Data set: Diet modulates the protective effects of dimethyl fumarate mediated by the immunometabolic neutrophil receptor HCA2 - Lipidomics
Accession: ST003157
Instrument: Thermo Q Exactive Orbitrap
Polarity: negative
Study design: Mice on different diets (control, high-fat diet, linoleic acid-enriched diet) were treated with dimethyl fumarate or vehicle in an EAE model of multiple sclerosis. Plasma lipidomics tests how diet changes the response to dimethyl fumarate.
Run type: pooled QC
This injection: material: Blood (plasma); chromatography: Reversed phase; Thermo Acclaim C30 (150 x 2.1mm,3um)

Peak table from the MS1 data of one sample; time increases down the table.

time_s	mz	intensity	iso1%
282	493.391	3.4e4	-
282	527.184	3.3e4	-
284	293.176	2.1e5	17
284	588.899	2.0e5	11
284	520.911	1.9e5	13
284	1249.693	1.6e5	60
284	413.364	1.5e5	24
284	1027.664	1.1e5	68
284	547.958	1.1e5	17
284	871.576	8.9e4	-
284	683.934	8.8e4	-
284	378.154	8.3e4	-
284	602.915	8.2e4	-
284	615.946	8.1e4	16
284	452.924	8.1e4	-
284	255.233	6.8e4	-
284	475.328	6.3e4	-
284	678.482	6.3e4	-
284	751.922	5.6e4	28
284	670.903	4.8e4	-
284	510.882	4.7e4	-
284	1204.692	4.6e4	-
284	423.349	4.6e4	-
284	431.354	4.0e4	-
284	1317.678	3.6e4	-
284	601.412	3.3e4	-
286	381.174	5.7e5	-
286	355.159	4.7e5	20
286	315.042	3.0e5	-
286	569.386	2.3e5	-
286	361.164	2.2e5	21
286	515.331	1.5e5	30
286	692.433	8.9e4	-
286	534.927	7.6e4	-
286	528.349	7.5e4	-
286	718.447	7.3e4	48
286	578.870	5.3e4	-
286	709.434	4.2e4	57
286	983.569	3.5e4	-
286	466.939	3.4e4	-
288	708.490	7.8e5	41
288	441.089	2.7e5	36
288	281.249	2.4e5	20
288	349.236	1.8e5	-
288	459.328	1.2e5	34
288	473.364	1.1e5	-
288	936.333	1.1e5	30
288	366.227	9.9e4	-
288	947.593	8.9e4	56
288	585.488	8.5e4	-
288	440.081	7.4e4	-
288	1265.633	6.9e4	59
288	411.207	6.6e4	-
288	665.357	6.3e4	44
288	495.347	5.3e4	32
288	757.163	5.1e4	-
288	553.200	4.3e4	-
288	894.361	3.3e4	-
288	893.138	3.3e4	-
289	622.410	2.9e5	38
289	562.389	2.6e5	25
289	664.383	2.4e5	36
289	732.370	2.0e5	33
289	800.358	1.4e5	31
289	868.345	1.0e5	33
289	311.296	9.0e4	-
289	1004.321	8.1e4	49
289	776.477	7.7e4	45
289	729.180	6.2e4	-
289	799.449	5.5e4	35
289	731.461	4.8e4	55
289	472.177	4.6e4	-
289	1072.307	3.5e4	-
289	690.398	3.5e4	-
289	351.135	3.4e4	-
289	758.386	3.3e4	-
289	935.424	3.3e4	-
292	666.437	8.0e5	38
292	606.416	4.3e5	32
292	603.452	3.7e5	33
292	663.474	3.6e5	39
292	734.425	8.5e4	49
292	802.412	7.8e4	-
292	1233.698	7.1e4	-
292	870.399	5.9e4	39
292	734.505	5.8e4	59
292	701.527	5.4e4	-
292	938.388	4.8e4	38
292	410.177	4.5e4	-
294	1006.375	4.1e4	45
295	958.571	2.8e5	52
295	629.468	1.7e5	-
295	474.368	4.1e4	-
295	545.422	4.0e4	-
297	689.489	2.7e5	36
297	753.519	7.1e4	-
298	1314.717	8.2e5	54
301	805.242	5.8e5	34
301	595.263	3.9e5	-
301	900.278	2.7e5	-
301	425.364	2.6e5	-
301	760.520	1.8e5	-
301	475.379	1.5e5	-
301	591.250	1.4e5	-
301	799.225	1.2e5	-
301	300.005	1.2e5	-
301	615.461	1.1e5	-
302	523.263	8.9e5	33
302	1509.877	5.3e5	-
302	577.318	5.0e5	41
302	491.320	5.0e5	42
302	832.290	4.6e5	59
302	1225.550	4.3e5	78
302	1011.558	3.6e5	-
302	573.453	2.1e5	-
302	344.998	1.9e5	-
302	731.238	1.7e5	-
302	659.239	1.6e5	-
302	645.307	1.6e5	-
302	588.404	1.5e5	-
302	342.000	1.3e5	-
302	648.425	1.1e5	-
305	737.255	9.2e5	36
305	1293.535	3.5e5	68
305	941.218	3.2e5	23
305	593.479	3.1e5	49
305	873.230	2.9e5	49
305	968.264	2.7e5	-
305	727.227	2.0e5	-
305	1231.680	2.0e5	-
305	1009.205	1.8e5	57
305	1362.524	1.7e5	-
305	663.251	1.5e5	-
305	751.270	1.4e5	-
305	795.214	1.2e5	-
305	819.258	9.6e4	-
305	863.202	8.8e4	-
305	311.169	6.7e4	-
305	955.233	6.7e4	-
305	487.380	6.6e4	-
307	778.531	5.1e5	49
307	551.359	1.5e5	-
309	752.515	5.5e5	-
309	820.503	9.6e4	-
309	441.088	8.9e4	-
309	447.346	6.7e4	-
312	862.607	1.1e5	35
312	677.489	1.1e5	-
312	617.467	1.1e5	34
312	665.488	9.1e4	-
312	605.467	7.1e4	43
312	550.352	6.0e4	-
312	339.200	5.5e4	-
312	1465.969	4.5e4	-
312	720.520	4.5e4	-
314	961.607	9.3e5	61
314	951.578	8.3e5	61
314	978.597	2.4e5	57
314	937.583	7.7e4	-
314	1075.584	7.6e4	-
314	452.923	7.0e4	-
314	709.516	6.4e4	-
314	670.902	5.4e4	-
316	508.357	5.0e5	35
316	576.344	1.2e5	32
316	615.946	5.9e4	-
316	609.474	5.6e4	-
316	644.332	4.2e4	-
316	712.320	4.1e4	-
316	471.346	3.4e4	-
318	722.506	2.2e5	49
318	534.372	1.2e5	-
318	535.308	9.7e4	-
318	566.364	8.3e4	45
318	595.436	6.6e4	36
318	636.426	4.0e4	-
318	739.271	3.8e4	-
318	591.465	3.8e4	-
320	676.502	2.9e5	35
320	547.308	2.3e5	26
320	564.299	1.0e5	24
320	656.887	9.6e4	-
320	615.296	8.3e4	-
320	550.388	8.2e4	28
320	683.284	7.3e4	-
320	712.479	6.9e4	44
320	751.271	6.7e4	32
320	1506.818	4.9e4	78
320	780.307	3.7e4	-
322	522.394	2.2e5	37
322	610.410	8.8e4	-
322	472.347	7.6e4	-
322	602.915	6.1e4	-
322	548.410	6.0e4	42
322	518.362	5.2e4	-
322	647.478	3.3e4	-
323	492.347	2.4e5	30
323	582.415	2.0e5	35
323	608.431	7.4e4	33
323	446.332	6.3e4	38
